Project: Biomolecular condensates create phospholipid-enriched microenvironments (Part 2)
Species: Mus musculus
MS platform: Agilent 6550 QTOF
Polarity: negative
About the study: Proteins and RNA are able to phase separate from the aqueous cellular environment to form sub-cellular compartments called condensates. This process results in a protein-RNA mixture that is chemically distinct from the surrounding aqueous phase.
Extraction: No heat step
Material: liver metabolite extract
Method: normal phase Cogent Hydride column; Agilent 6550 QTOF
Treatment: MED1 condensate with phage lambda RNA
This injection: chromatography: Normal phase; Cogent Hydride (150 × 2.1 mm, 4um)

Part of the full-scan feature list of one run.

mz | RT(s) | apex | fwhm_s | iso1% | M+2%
111.009 | 106 | 8.9e4 | 23 | - | -
789.257 | 106 | 6.7e4 | 13 | 36 | -
374.050 | 106 | 5.3e4 | 7 | - | -
59.013 | 109 | 8.4e5 | 13 | 2 | -
417.074 | 109 | 1.7e5 | 54 | - | -
155.002 | 111 | 1.3e5 | 63 | - | -
165.020 | 112 | 6.9e4 | 24 | - | -
191.020 | 113 | 1.5e5 | 27 | 11 | -
242.032 | 113 | 4.8e4 | 22 | - | -
194.906 | 115 | 3.8e5 | 50 | - | -
302.037 | 115 | 1.4e5 | 12 | 15 | -
195.906 | 115 | 6.6e4 | 51 | - | -
130.956 | 116 | 1.8e5 | 23 | - | -
132.954 | 116 | 7.0e4 | 22 | - | -
208.935 | 119 | 3.3e5 | 12 | - | -
210.932 | 119 | 1.4e5 | 11 | - | -
181.051 | 121 | 5.4e4 | 22 | - | -
158.940 | 122 | 8.0e4 | 118 | - | -
296.065 | 125 | 6.9e4 | 17 | - | -
144.994 | 126 | 1.2e5 | 53 | - | -
68.996 | 128 | 8.7e4 | 234 | - | -
112.986 | 129 | 3.8e5 | 247 | - | -
1033.988 | 129 | 2.7e5 | 93 | - | -
117.929 | 134 | 7.7e4 | 203 | - | -
118.992 | 134 | 5.7e4 | 135 | - | -
351.045 | 134 | 5.4e4 | 9 | - | -
279.039 | 135 | 3.9e5 | 14 | 11 | 31
315.042 | 137 | 1.1e6 | 140 | - | -
243.063 | 137 | 3.5e5 | 12 | 11 | -
381.007 | 137 | 1.5e5 | 13 | 25 | 18
248.582 | 137 | 7.7e4 | 35 | - | -
293.176 | 137 | 7.7e4 | 58 | - | -
241.073 | 137 | 5.8e4 | 33 | - | -
332.174 | 137 | 5.7e4 | 20 | 45 | -
242.177 | 139 | 8.8e4 | 23 | - | -
316.045 | 140 | 1.2e5 | 173 | - | -
157.037 | 142 | 2.5e5 | 14 | 6 | -
103.040 | 144 | 1.4e5 | 24 | - | -
136.007 | 144 | 1.2e5 | 21 | - | -
340.001 | 144 | 9.7e4 | 195 | - | -
298.061 | 144 | 5.1e4 | 34 | - | -
217.981 | 145 | 6.4e4 | 20 | - | -
124.008 | 146 | 5.0e4 | 19 | - | -
151.027 | 154 | 3.2e5 | 15 | 8 | -
336.899 | 155 | 6.1e4 | 33 | - | -
154.965 | 158 | 9.9e4 | 19 | - | -
232.926 | 160 | 2.7e6 | 20 | - | -
292.892 | 160 | 9.2e5 | 19 | - | -
310.903 | 160 | 5.0e5 | 21 | - | -
292.946 | 160 | 4.1e5 | 20 | 17 | 12
233.925 | 160 | 3.9e5 | 20 | - | -
172.958 | 160 | 3.5e5 | 22 | 12 | 12
234.923 | 160 | 3.0e5 | 21 | - | -
293.892 | 160 | 1.8e5 | 20 | - | -
294.890 | 160 | 1.5e5 | 19 | - | -
311.902 | 160 | 1.1e5 | 21 | - | -
312.900 | 160 | 8.8e4 | 20 | - | -
370.869 | 160 | 8.4e4 | 14 | 27 | 22
246.941 | 160 | 7.1e4 | 19 | - | -
154.948 | 161 | 7.5e4 | 21 | - | -
210.975 | 161 | 4.8e4 | 10 | - | -
145.039 | 162 | 1.3e6 | 18 | - | -
190.966 | 162 | 6.1e4 | 16 | - | -
175.026 | 168 | 7.7e6 | 15 | 6 | 1
351.050 | 168 | 1.3e5 | 87 | - | -
139.985 | 168 | 1.2e5 | 17 | - | -
115.004 | 168 | 1.0e5 | 17 | - | -
87.009 | 168 | 9.0e4 | 21 | - | -
274.950 | 172 | 1.7e5 | 18 | 17 | -
256.940 | 172 | 5.5e4 | 18 | - | -
273.041 | 178 | 8.9e4 | 14 | - | -
89.025 | 181 | 7.9e6 | 26 | 3 | 1
43.018 | 182 | 1.7e5 | 28 | - | -
270.979 | 183 | 9.9e4 | 19 | - | -
187.042 | 183 | 6.1e4 | 17 | - | -
288.988 | 183 | 9.7e4 | 19 | 27 | -
317.050 | 193 | 4.8e4 | 16 | - | -
144.996 | 194 | 1.1e5 | 33 | - | -
264.041 | 196 | 1.5e5 | 15 | - | -
165.041 | 204 | 9.3e4 | 15 | - | -
333.036 | 206 | 4.9e4 | 86 | - | -
232.926 | 207 | 9.2e5 | 37 | - | -
402.082 | 207 | 1.4e5 | 15 | - | -
234.923 | 207 | 1.1e5 | 40 | - | -
109.992 | 208 | 1.6e5 | 15 | - | -
283.069 | 211 | 9.5e4 | 20 | - | -
145.039 | 213 | 1.2e6 | 39 | - | -
369.061 | 213 | 8.8e4 | 88 | - | -
167.021 | 218 | 3.5e5 | 29 | 7 | -
459.112 | 219 | 8.7e4 | 27 | - | -
135.031 | 219 | 8.5e4 | 39 | - | -
619.289 | 220 | 2.8e5 | 47 | 30 | 11
535.154 | 224 | 6.1e4 | 15 | - | -
599.320 | 226 | 9.9e4 | 20 | 31 | -
241.012 | 228 | 7.6e4 | 18 | - | -
267.074 | 231 | 6.2e5 | 27 | 15 | -
144.067 | 232 | 5.3e4 | 21 | - | -
103.040 | 238 | 5.8e4 | 23 | - | -
61.988 | 239 | 1.5e5 | 39 | - | -
269.088 | 239 | 6.4e4 | 22 | - | -
329.040 | 240 | 2.4e5 | 61 | - | -
215.034 | 241 | 1.2e6 | 28 | - | -
242.052 | 242 | 5.4e4 | 26 | - | -
358.958 | 242 | 5.2e4 | 32 | - | -
217.031 | 243 | 3.7e5 | 29 | 8 | -
278.982 | 243 | 3.5e5 | 31 | 18 | 37
113.025 | 243 | 1.4e5 | 40 | - | -
359.120 | 243 | 1.3e5 | 38 | - | -
101.024 | 243 | 5.3e4 | 37 | - | -
313.065 | 244 | 9.2e4 | 62 | - | -
161.046 | 244 | 8.2e4 | 38 | - | -
119.035 | 244 | 8.1e4 | 45 | - | -
367.106 | 244 | 5.1e4 | 27 | - | -
298.991 | 245 | 1.8e5 | 51 | 19 | -
216.037 | 245 | 9.1e4 | 28 | - | -
317.003 | 245 | 4.8e4 | 64 | - | -
291.153 | 246 | 1.3e6 | 40 | - | -
179.057 | 247 | 5.6e5 | 39 | - | -
235.070 | 247 | 1.4e5 | 41 | - | -
143.035 | 251 | 5.5e4 | 48 | - | -
195.052 | 264 | 9.9e5 | 27 | 7 | -
291.153 | 278 | 1.3e6 | 10 | - | -
391.009 | 280 | 9.6e5 | 182 | 21 | 7
135.030 | 282 | 5.6e4 | 28 | - | -
292.892 | 286 | 1.6e5 | 43 | - | -
116.929 | 287 | 6.0e5 | 205 | - | -
310.902 | 288 | 8.5e4 | 45 | - | -
94.994 | 290 | 1.0e5 | 87 | - | -
232.925 | 293 | 5.6e5 | 59 | - | -
292.946 | 293 | 9.3e4 | 58 | - | -
194.906 | 295 | 2.3e5 | 69 | - | -
233.925 | 296 | 9.8e4 | 57 | - | -
234.923 | 296 | 7.8e4 | 60 | - | -
389.014 | 296 | 5.7e4 | 194 | - | -
145.540 | 304 | 1.9e5 | 73 | - | -
158.106 | 306 | 5.3e4 | 77 | - | -
125.001 | 310 | 1.8e5 | 17 | - | -
286.061 | 314 | 4.9e6 | 15 | 8 | 5
578.152 | 314 | 8.7e5 | 16 | 21 | 9
166.018 | 314 | 5.0e5 | 16 | 7 | 6
573.128 | 314 | 1.1e5 | 13 | - | -
123.044 | 320 | 3.0e5 | 78 | - | -
187.073 | 320 | 5.4e4 | 108 | - | -
145.039 | 321 | 1.8e6 | 72 | - | -
115.921 | 322 | 1.9e5 | 146 | - | -
130.945 | 326 | 1.2e5 | 150 | - | -
621.130 | 327 | 1.2e5 | 76 | - | -
289.285 | 329 | 6.2e4 | 21 | - | -
100.934 | 330 | 8.0e4 | 151 | - | -
605.156 | 331 | 5.2e4 | 77 | - | -
132.924 | 340 | 5.5e4 | 155 | - | -
289.279 | 342 | 6.1e4 | 7 | - | -
170.991 | 365 | 5.8e4 | 73 | - | -
191.020 | 390 | 5.8e4 | 150 | - | -
138.985 | 391 | 1.1e5 | 37 | - | -
152.987 | 392 | 2.6e5 | 8 | - | -
124.008 | 399 | 7.8e5 | 11 | - | -
916.156 | 399 | 6.4e4 | 10 | - | -
416.099 | 400 | 5.8e5 | 16 | 17 | 7
791.142 | 400 | 8.8e4 | 12 | - | -
666.127 | 400 | 5.2e4 | 13 | - | -
152.987 | 413 | 1.3e5 | 17 | - | -
289.285 | 419 | 7.4e4 | 10 | - | -
135.030 | 424 | 7.3e4 | 18 | - | -
305.045 | 424 | 6.9e4 | 29 | - | -
537.134 | 425 | 2.1e5 | 9 | 19 | -
245.044 | 425 | 1.1e5 | 9 | - | -
291.152 | 431 | 1.8e6 | 158 | - | -
112.938 | 437 | 7.9e4 | 57 | - | -
286.061 | 447 | 5.4e4 | 25 | - | -
578.151 | 447 | 5.0e4 | 23 | - | -
335.049 | 452 | 7.9e5 | 9 | 11 | -
315.042 | 453 | 3.0e5 | 12 | 12 | -
73.041 | 453 | 7.0e4 | 9 | - | -
161.021 | 454 | 6.0e5 | 10 | 6 | -
117.031 | 454 | 8.3e4 | 10 | - | -
291.086 | 466 | 2.4e7 | 401 | 22 | 4
273.073 | 466 | 1.3e5 | 328 | - | -
247.094 | 467 | 1.7e5 | 300 | - | -
606.075 | 485 | 2.8e5 | 22 | - | -
565.048 | 492 | 2.2e5 | 29 | 19 | -
164.072 | 492 | 8.8e4 | 7 | - | -
607.078 | 492 | 5.8e4 | 21 | - | -
333.054 | 495 | 1.2e5 | 8 | - | -
621.130 | 498 | 1.5e5 | 111 | 24 | -
605.156 | 498 | 7.6e4 | 110 | - | -
180.067 | 499 | 9.1e4 | 7 | - | -
351.050 | 501 | 2.6e5 | 64 | 17 | -
333.040 | 503 | 7.9e4 | 41 | - | -
123.044 | 504 | 5.3e4 | 52 | - | -
572.080 | 505 | 2.5e5 | 15 | 20 | -
145.039 | 506 | 2.6e5 | 52 | - | -
160.026 | 508 | 1.4e6 | 8 | 7 | -
116.036 | 508 | 9.2e4 | 8 | - | -
174.041 | 510 | 4.1e5 | 11 | 8 | -
369.061 | 511 | 1.8e5 | 66 | 18 | -
348.088 | 512 | 4.3e5 | 7 | 17 | -
664.117 | 513 | 8.9e4 | 16 | 28 | -
190.036 | 513 | 4.9e4 | 7 | - | -
171.067 | 514 | 2.1e5 | 10 | - | -
